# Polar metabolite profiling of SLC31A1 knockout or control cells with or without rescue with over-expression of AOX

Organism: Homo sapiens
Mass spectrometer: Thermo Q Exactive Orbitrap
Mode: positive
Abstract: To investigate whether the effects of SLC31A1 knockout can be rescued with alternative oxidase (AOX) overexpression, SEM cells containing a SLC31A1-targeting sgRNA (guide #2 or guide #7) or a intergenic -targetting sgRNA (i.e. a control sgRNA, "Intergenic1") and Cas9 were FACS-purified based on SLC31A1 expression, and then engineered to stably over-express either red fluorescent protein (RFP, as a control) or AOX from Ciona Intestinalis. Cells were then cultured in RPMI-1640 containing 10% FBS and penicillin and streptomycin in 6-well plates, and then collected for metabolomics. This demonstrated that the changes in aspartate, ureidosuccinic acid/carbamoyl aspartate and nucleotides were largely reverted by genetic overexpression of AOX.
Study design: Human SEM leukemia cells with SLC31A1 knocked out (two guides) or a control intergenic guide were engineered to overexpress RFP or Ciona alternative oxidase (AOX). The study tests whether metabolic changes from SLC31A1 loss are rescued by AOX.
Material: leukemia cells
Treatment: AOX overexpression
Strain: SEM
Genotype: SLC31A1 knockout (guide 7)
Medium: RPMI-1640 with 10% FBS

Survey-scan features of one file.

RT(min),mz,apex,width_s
8.52,165.088,1.4e7,19
8.52,156.077,9.6e6,19
8.52,133.069,4.3e6,13
8.52,118.079,1.5e6,7
8.52,86.060,1.5e6,15
8.52,114.055,4.4e5,13
8.52,110.071,4.1e5,21
8.55,132.076,1.3e7,9
8.55,164.085,6.4e5,18
8.57,90.055,4.1e6,6
8.60,441.161,1.9e7,10
8.60,132.076,1.8e7,13
8.60,355.067,4.9e5,13
8.60,135.095,4.2e5,12
8.62,666.129,1.3e6,15
8.65,258.110,7.3e7,15
8.65,247.092,1.0e6,15
8.65,184.073,5.7e5,15
8.65,124.999,4.9e5,7
8.70,90.055,6.2e6,12
8.70,129.066,6.0e5,15
8.70,258.098,4.8e5,15
8.72,104.107,5.5e6,25
8.72,94.062,1.6e6,15
8.72,102.055,1.4e6,27
8.72,323.094,9.4e5,15
8.72,345.055,7.4e5,12
8.72,232.043,5.0e5,21
8.72,368.098,4.8e5,10
8.72,322.076,4.5e5,37
8.72,293.086,4.3e5,34
8.74,293.097,3.0e6,36
8.74,275.076,5.0e5,22
8.77,126.022,2.1e7,15
8.77,336.089,2.7e6,38
8.77,265.103,1.4e6,13
8.77,251.036,1.2e6,12
8.77,185.092,1.1e6,6
8.77,351.009,5.1e5,15
8.77,203.103,4.8e5,9
8.79,167.048,9.9e5,15
8.79,168.011,5.5e5,16
8.79,199.021,4.2e5,19
8.82,280.102,5.8e5,115
8.82,374.129,5.5e5,10
8.82,368.081,5.4e5,21
8.82,377.086,4.2e5,25
8.84,333.085,2.6e7,38
8.84,266.087,5.1e6,13
8.84,361.056,4.7e6,25
8.84,378.082,1.9e6,31
8.84,360.060,1.3e6,22
8.84,174.040,9.7e5,22
8.84,194.066,9.5e5,21
8.84,236.076,8.2e5,13
8.84,141.018,6.8e5,21
8.84,204.044,5.5e5,36
8.84,382.041,4.6e5,33
8.84,248.076,4.5e5,25
8.84,206.066,4.1e5,15
8.87,348.069,1.1e8,12
8.87,170.058,2.3e7,12
8.87,136.061,6.5e6,12
8.87,177.039,4.1e6,21
8.87,110.027,3.6e6,13
8.87,131.053,1.3e6,4
8.87,426.046,1.1e6,12
8.87,97.028,8.6e5,12
8.87,232.081,7.8e5,21
8.87,278.086,7.6e5,40
8.87,532.088,6.4e5,13
8.87,129.018,6.4e5,19
8.89,383.037,1.9e6,33
8.92,233.077,3.0e6,15
8.92,348.051,6.7e5,12
8.92,209.077,4.7e5,16
8.94,130.044,4.9e5,9
8.97,276.071,9.1e5,36
8.97,433.093,7.8e5,28
8.97,146.092,5.6e5,15
8.99,130.050,1.0e8,12
8.99,147.076,8.0e7,12
8.99,131.053,5.9e6,12
8.99,171.076,5.7e6,12
8.99,148.080,4.6e6,12
8.99,101.071,1.1e6,13
8.99,74.096,8.9e5,127
8.99,148.073,6.7e5,12
8.99,363.091,4.7e5,27
9.02,664.113,5.7e6,12
9.02,342.102,9.3e5,19
9.06,133.061,4.5e7,12
9.06,263.087,5.4e6,12
9.06,393.101,5.0e6,19
9.06,87.055,3.0e6,12
9.06,116.034,1.6e6,12
9.06,493.110,7.3e5,13
9.06,245.076,5.9e5,15
9.06,123.055,4.7e5,30
9.06,525.156,4.0e5,10
